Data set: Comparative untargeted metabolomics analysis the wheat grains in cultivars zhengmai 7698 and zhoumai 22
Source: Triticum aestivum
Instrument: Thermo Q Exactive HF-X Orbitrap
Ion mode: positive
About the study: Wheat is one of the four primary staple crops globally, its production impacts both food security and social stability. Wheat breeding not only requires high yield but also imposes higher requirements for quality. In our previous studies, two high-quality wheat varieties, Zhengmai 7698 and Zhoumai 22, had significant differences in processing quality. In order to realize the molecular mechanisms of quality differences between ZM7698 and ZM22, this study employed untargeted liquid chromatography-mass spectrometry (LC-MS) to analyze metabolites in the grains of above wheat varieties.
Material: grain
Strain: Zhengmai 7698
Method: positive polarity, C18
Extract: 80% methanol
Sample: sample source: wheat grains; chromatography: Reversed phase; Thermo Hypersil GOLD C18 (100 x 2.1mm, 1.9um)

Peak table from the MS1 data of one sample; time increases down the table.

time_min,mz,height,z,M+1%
9.10,351.221,4.5e6,-,-
9.11,421.344,2.6e7,1,30
9.11,531.270,2.0e7,1,24
9.11,745.477,1.8e7,1,44
9.11,451.354,1.2e7,1,34
9.11,806.059,1.1e7,-,-
9.11,158.964,9.4e6,-,-
9.11,333.240,6.0e6,-,-
9.11,429.373,5.4e6,-,-
9.11,445.233,3.7e6,-,-
9.12,399.362,1.5e7,1,33
9.12,805.052,1.3e7,-,-
9.12,866.521,1.0e7,1,59
9.12,940.526,1.0e7,1,46
9.12,295.224,9.1e6,1,15
9.12,802.547,7.5e6,2,55
9.12,934.508,4.6e6,-,-
9.12,1195.334,4.1e6,2,127
9.12,317.206,4.0e6,-,-
9.12,993.648,3.9e6,1,63
9.12,1008.514,3.8e6,-,-
9.13,820.524,9.4e6,1,50
9.13,437.288,6.4e6,1,29
9.13,441.336,5.6e6,1,31
9.13,340.394,3.8e6,-,-
9.14,408.241,3.4e6,-,-
9.15,515.319,7.9e6,-,-
9.16,804.480,4.8e6,-,-
9.16,766.536,4.1e6,-,-
9.17,670.428,1.9e7,2,68
9.17,673.436,1.7e7,2,83
9.17,626.274,1.6e7,-,-
9.17,1064.218,7.5e6,2,107
9.17,1391.872,7.2e6,1,106
9.17,531.325,7.2e6,-,-
9.17,288.652,6.7e6,2,45
9.17,740.267,6.3e6,-,-
9.17,277.216,5.9e6,-,-
9.17,509.308,5.6e6,-,-
9.17,600.280,4.7e6,-,-
9.17,299.198,4.1e6,-,-
9.17,662.941,4.0e6,-,-
9.17,768.550,3.9e6,-,-
9.17,1306.925,3.8e6,-,-
9.17,782.501,3.7e6,-,-
9.18,678.296,2.5e7,1,31
9.18,550.304,2.4e7,2,61
9.18,502.329,2.4e7,-,-
9.18,1129.641,2.4e7,1,65
9.18,558.295,2.4e7,-,-
9.18,933.102,1.4e7,2,112
9.18,746.284,1.4e7,1,43
9.18,798.979,1.2e7,2,66
9.18,271.658,8.4e6,2,43
9.18,967.096,7.6e6,2,81
9.18,1197.627,7.0e6,1,71
9.18,588.315,4.9e6,-,-
9.18,1324.387,4.8e6,1,85
9.18,704.923,4.7e6,-,-
9.18,930.094,4.6e6,2,135
9.18,281.644,4.4e6,-,-
9.18,542.820,4.4e6,-,-
9.18,1192.769,4.0e6,2,194
9.18,681.419,4.0e6,2,101
9.18,882.258,4.0e6,-,-
9.18,663.466,3.9e6,-,-
9.18,542.088,3.8e6,-,-
9.18,564.303,3.8e6,-,-
9.19,104.107,2.3e7,-,-
9.19,801.988,2.0e7,2,79
9.19,835.982,1.2e7,2,87
9.19,287.633,7.9e6,2,44
9.19,1062.155,7.8e6,-,-
9.19,461.204,7.2e6,-,-
9.19,1058.646,4.3e6,-,-
9.19,1001.090,3.9e6,2,93
9.19,903.969,3.8e6,2,96
9.19,1277.902,3.5e6,-,-
9.20,627.277,6.8e6,-,-
9.20,931.098,5.5e6,-,-
9.20,869.975,4.8e6,2,154
9.20,531.826,4.6e6,-,-
9.20,374.267,4.3e6,-,-
9.20,1035.586,4.3e6,-,-
9.20,144.652,3.7e6,-,-
9.20,832.973,3.7e6,2,144
9.20,1095.647,3.6e6,2,120
9.21,116.986,2.8e7,-,-
9.21,559.131,1.3e7,1,59
9.21,619.439,7.4e6,-,-
9.21,814.271,6.5e6,-,-
9.21,559.298,6.3e6,-,-
9.21,547.299,5.7e6,2,50
9.21,302.348,3.8e6,-,-
9.22,531.386,8.6e6,-,-
9.22,503.333,8.5e6,-,-
9.22,520.280,8.3e6,-,-
9.22,387.251,6.7e6,-,-
9.22,704.422,4.6e6,-,-
9.22,411.787,4.5e6,-,-
9.22,469.329,4.3e6,-,-
9.22,321.180,3.8e6,-,-
9.22,301.974,3.8e6,-,-
9.22,371.101,3.7e6,-,-
9.23,411.286,5.1e6,-,-
9.23,703.387,2.7e7,1,43
9.23,302.196,1.7e7,-,-
9.23,399.308,1.2e7,-,-
9.23,782.653,8.3e6,-,-
9.23,319.195,4.6e6,-,-
9.23,662.440,3.4e6,-,-
9.24,558.903,1.4e7,2,61
9.24,558.436,1.1e7,1,33
9.24,351.250,8.3e6,-,-
9.24,302.172,7.1e6,-,-
9.24,302.330,4.1e6,-,-
9.24,574.259,4.1e6,-,-
9.25,128.107,1.9e7,-,-
9.26,142.123,2.3e7,-,-
9.26,302.294,2.1e7,-,-
9.26,280.224,1.6e7,-,-
9.26,380.265,8.1e6,-,-
9.26,303.206,6.6e6,-,-
9.26,1027.581,4.4e6,-,-
9.26,311.256,4.0e6,-,-
9.27,114.092,1.6e7,-,-
9.27,619.285,1.2e7,1,29
9.27,641.267,7.3e6,-,-
9.27,419.290,5.0e6,-,-
9.28,397.310,7.3e6,-,-
9.28,280.218,6.5e6,-,-
9.28,221.649,5.6e6,-,-
9.28,208.178,4.0e6,-,-
9.28,433.207,3.5e6,-,-
9.29,550.891,1.0e7,-,-
9.29,575.413,8.1e6,1,37
9.29,532.391,3.4e6,-,-
9.30,238.217,2.6e7,1,23
9.30,128.107,2.5e7,-,-
9.30,119.086,2.2e7,-,-
9.30,498.257,1.9e7,1,36
9.30,302.143,1.7e7,-,-
9.30,627.494,1.1e7,-,-
9.30,211.189,6.6e6,-,-
9.30,443.350,3.7e6,-,-
9.30,1008.516,3.4e6,-,-
9.31,135.117,2.3e7,-,-
9.31,116.986,2.2e7,-,-
9.31,280.234,1.4e7,-,-
9.31,366.209,7.8e6,-,-
9.31,302.517,7.6e6,-,-
9.31,433.232,7.5e6,-,-
9.31,205.195,4.3e6,-,-
9.31,738.545,4.0e6,-,-
9.31,711.460,3.7e6,-,-
9.31,1076.500,3.7e6,-,-
9.32,149.133,2.7e7,1,15
9.32,163.148,2.6e7,-,-
9.32,299.739,2.5e7,-,-
9.32,123.117,2.1e7,-,-
9.32,303.269,1.8e7,-,-
9.32,181.159,1.6e7,-,-
9.32,313.273,1.3e7,-,-
9.32,109.065,1.2e7,-,-
9.32,167.143,1.1e7,-,-
9.32,718.623,7.8e6,-,-
9.32,579.998,4.6e6,-,-
9.32,145.101,4.1e6,-,-
9.32,225.204,7.9e6,-,-
9.32,690.018,7.9e6,2,111
9.32,300.963,6.1e6,-,-
9.32,629.351,4.9e6,-,-
9.33,318.219,2.1e7,1,24
9.33,262.253,1.7e7,-,-
9.33,221.643,1.6e7,-,-
9.33,179.143,1.5e7,-,-
9.33,203.180,1.2e7,-,-
9.33,562.529,9.0e6,-,-
9.33,176.152,8.6e6,-,-
9.33,303.275,7.0e6,-,-
9.33,286.271,6.7e6,-,-
9.33,551.396,6.0e6,-,-
9.33,566.244,4.7e6,-,-
9.33,123.081,4.7e6,-,-
9.33,148.120,4.5e6,-,-
9.33,560.550,4.3e6,-,-
9.33,196.170,2.8e7,1,13
9.33,114.092,2.1e7,-,-
9.33,207.174,1.9e7,-,-
9.33,105.070,1.9e7,-,-
9.33,165.164,1.5e7,-,-
9.33,303.232,1.5e7,-,-
9.33,371.237,1.2e7,-,-
9.33,801.541,1.2e7,-,-
9.33,718.121,1.1e7,1,73
9.33,153.127,1.1e7,-,-
9.33,117.070,6.6e6,-,-
9.33,782.505,6.5e6,-,-
9.33,131.086,5.1e6,-,-
9.33,164.152,4.5e6,-,-
